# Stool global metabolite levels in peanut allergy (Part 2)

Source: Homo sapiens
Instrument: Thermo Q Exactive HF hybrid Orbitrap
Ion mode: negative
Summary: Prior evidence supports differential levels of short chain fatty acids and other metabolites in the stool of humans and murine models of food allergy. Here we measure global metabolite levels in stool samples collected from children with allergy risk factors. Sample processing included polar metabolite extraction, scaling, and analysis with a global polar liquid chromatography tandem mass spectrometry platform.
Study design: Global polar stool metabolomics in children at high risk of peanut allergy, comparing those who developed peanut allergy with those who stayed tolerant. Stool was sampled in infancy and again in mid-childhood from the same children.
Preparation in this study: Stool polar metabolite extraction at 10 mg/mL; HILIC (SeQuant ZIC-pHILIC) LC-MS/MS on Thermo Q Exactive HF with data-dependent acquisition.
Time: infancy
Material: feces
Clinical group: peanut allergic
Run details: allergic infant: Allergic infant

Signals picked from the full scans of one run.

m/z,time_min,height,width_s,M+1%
239.077,11.24,9.1e4,33,-
300.039,11.24,8.1e4,24,-
92.046,11.24,8.0e4,18,-
336.097,11.24,7.7e4,9,-
260.077,11.24,7.5e4,23,-
201.088,11.24,6.7e4,7,-
85.028,11.24,6.4e4,17,-
400.146,11.24,5.8e4,12,-
222.040,11.24,5.6e4,12,-
141.016,11.24,5.0e4,18,-
418.114,11.27,1.7e5,12,-
230.067,11.27,1.6e5,16,-
177.022,11.27,1.2e5,20,-
368.119,11.27,9.2e4,15,-
157.050,11.27,8.4e4,20,-
96.969,11.27,8.0e4,13,-
80.011,11.27,7.1e4,69,-
125.010,11.27,7.0e4,11,-
262.093,11.27,6.5e4,22,-
180.059,11.27,6.1e4,22,-
129.055,11.27,5.9e4,15,-
115.039,11.27,5.6e4,7,-
220.028,11.27,5.0e4,14,-
231.051,11.27,5.0e4,12,-
210.040,11.29,2.0e5,11,-
101.060,11.29,1.5e5,27,-
507.150,11.29,1.1e5,15,-
571.199,11.29,9.2e4,14,-
131.071,11.29,8.7e4,13,-
246.062,11.29,5.7e4,11,-
251.052,11.29,5.3e4,13,-
159.029,11.29,5.2e4,20,-
178.051,11.29,5.0e4,17,-
304.071,11.32,2.4e5,17,-
243.018,11.32,1.4e5,15,-
90.027,11.32,1.3e5,28,11
157.123,11.32,1.2e5,32,-
188.083,11.32,5.3e4,20,-
287.077,11.32,4.4e4,15,-
352.130,11.35,2.5e5,12,16
382.135,11.35,1.2e5,12,-
151.039,11.35,1.2e5,20,-
115.039,11.35,7.5e4,18,-
94.029,11.35,7.1e4,12,-
472.158,11.35,5.1e4,15,-
139.039,11.35,5.1e4,12,-
206.049,11.35,5.0e4,15,-
183.030,11.35,4.7e4,9,-
189.053,11.37,2.3e5,13,-
102.055,11.37,2.0e5,18,-
142.050,11.37,1.2e5,22,-
187.446,11.37,1.2e5,12,-
653.253,11.37,8.7e4,15,-
89.038,11.37,8.4e4,18,-
103.039,11.37,7.8e4,27,-
335.053,11.37,7.7e4,14,-
416.178,11.37,6.2e4,12,-
197.975,11.37,5.5e4,11,-
231.062,11.37,5.2e4,8,-
94.996,11.37,5.1e4,47,-
289.140,11.37,4.9e4,12,-
350.109,11.37,4.7e4,12,-
123.679,11.37,4.7e4,8,-
226.035,11.37,4.5e4,12,-
167.997,11.40,3.3e5,14,-
188.669,11.40,1.1e5,12,-
96.969,11.40,1.1e5,22,-
264.109,11.40,9.2e4,15,-
166.054,11.40,8.6e4,17,-
171.139,11.40,6.2e4,22,-
499.051,11.40,5.9e4,10,-
124.335,11.40,5.1e4,10,-
125.006,11.42,2.2e5,15,-
155.034,11.42,8.2e4,11,-
392.113,11.42,7.1e4,9,-
117.018,11.42,5.6e4,24,-
143.102,11.42,4.7e4,28,-
180.030,11.42,4.5e4,11,-
235.170,11.42,4.4e4,19,-
163.999,11.45,2.6e5,15,-
115.075,11.45,1.1e5,9,-
79.956,11.45,1.1e5,14,-
115.003,11.45,1.0e5,12,-
209.045,11.45,9.7e4,19,-
79.956,11.45,8.6e4,10,-
131.071,11.45,7.8e4,13,-
154.062,11.45,7.4e4,16,-
96.976,11.45,6.2e4,18,-
76.969,11.45,6.1e4,9,-
128.071,11.45,4.5e4,14,-
271.004,11.48,2.4e5,19,-
101.023,11.48,1.6e5,20,-
149.986,11.48,8.4e4,12,-
125.004,11.48,5.2e4,14,-
131.090,11.48,4.8e4,14,-
315.066,11.48,4.7e4,7,-
510.149,11.50,2.1e5,15,19
207.989,11.50,1.8e5,17,-
217.083,11.50,1.2e5,19,-
157.013,11.50,8.8e4,11,-
138.019,11.50,8.7e4,8,-
364.088,11.50,8.5e4,9,-
387.199,11.50,7.5e4,20,-
79.956,11.50,7.3e4,19,-
205.071,11.50,6.3e4,16,-
74.993,11.50,6.1e4,41,-
223.047,11.50,5.8e4,11,-
83.494,11.50,4.9e4,12,-
360.141,11.50,4.3e4,6,-
343.124,11.52,2.7e5,33,7
71.013,11.52,2.6e5,53,-
348.123,11.52,2.6e5,14,21
330.178,11.52,2.5e5,16,7
90.970,11.52,1.7e5,10,-
115.003,11.52,1.5e5,8,-
157.123,11.52,1.5e5,16,-
468.139,11.52,1.0e5,14,-
224.056,11.52,9.3e4,13,-
261.073,11.52,8.3e4,16,-
243.051,11.52,7.6e4,8,-
125.004,11.52,7.4e4,17,-
237.061,11.52,6.4e4,10,-
115.039,11.52,4.8e4,11,-
204.051,11.55,2.3e5,22,-
94.029,11.55,1.5e5,16,-
89.008,11.55,8.7e4,46,-
219.051,11.55,8.1e4,16,-
242.052,11.55,5.9e4,16,-
204.051,11.58,2.3e5,22,-
211.024,11.58,1.5e5,14,-
231.098,11.58,1.2e5,11,-
95.979,11.58,1.1e5,25,-
94.963,11.58,7.3e4,16,-
189.040,11.58,6.7e4,14,-
111.019,11.58,6.6e4,31,-
254.067,11.58,6.3e4,13,-
76.969,11.58,6.1e4,26,-
455.193,11.58,5.0e4,7,-
223.168,11.58,4.8e4,10,-
293.042,11.61,2.3e5,12,-
207.033,11.61,2.1e5,13,-
144.066,11.61,1.4e5,8,-
340.125,11.61,8.5e4,11,-
95.979,11.61,8.5e4,20,-
96.976,11.61,7.1e4,26,-
465.140,11.61,6.5e4,10,-
529.188,11.61,6.2e4,8,-
239.983,11.61,5.7e4,10,-
238.039,11.61,5.3e4,8,-
96.976,11.61,5.0e4,13,-
216.051,11.64,2.4e5,13,-
234.061,11.64,1.9e5,15,-
246.044,11.64,1.7e5,13,-
121.029,11.64,1.1e5,14,-
215.056,11.64,8.8e4,17,-
490.178,11.64,8.1e4,11,-
94.996,11.64,8.0e4,13,-
200.056,11.66,3.4e5,13,-
147.080,11.66,2.0e5,6,-
250.093,11.66,2.0e5,16,-
248.077,11.66,1.7e5,17,-
370.162,11.66,1.6e5,13,-
143.035,11.66,1.1e5,25,-
326.109,11.66,1.1e5,13,-
201.040,11.66,1.1e5,13,-
199.024,11.66,8.0e4,16,-
339.093,11.66,7.9e4,18,-
145.981,11.69,3.1e5,9,-
275.088,11.69,2.0e5,36,-
124.040,11.69,1.7e5,8,-
149.052,11.69,1.7e5,5,-
143.107,11.69,1.5e5,32,-
302.055,11.69,1.4e5,10,-
225.061,11.69,1.2e5,15,-
337.077,11.69,1.2e5,28,-
146.069,11.69,1.0e5,18,-
128.009,11.69,8.2e4,15,-
78.958,11.72,2.6e5,13,-
145.660,11.72,1.4e5,11,-
129.018,11.72,1.3e5,15,-
146.432,11.72,1.2e5,19,-
223.028,11.74,2.3e5,18,-
103.058,11.74,2.2e5,18,-
147.015,11.74,2.1e5,15,-
278.088,11.74,1.8e5,19,-
675.245,11.74,1.6e5,10,-
310.093,11.74,1.3e5,8,-
144.074,11.74,1.3e5,13,-
191.019,11.74,1.2e5,26,-
121.028,11.74,9.5e4,10,-
229.035,11.74,4.9e4,23,-
478.100,11.74,4.4e4,16,-
148.060,11.77,2.5e5,18,-
130.050,11.77,2.2e5,16,-
124.040,11.77,1.9e5,10,-
98.023,11.77,1.6e5,13,-
416.141,11.77,1.1e5,7,-
337.063,11.77,1.1e5,16,-
188.962,11.77,1.1e5,10,-
77.949,11.77,6.0e4,8,-
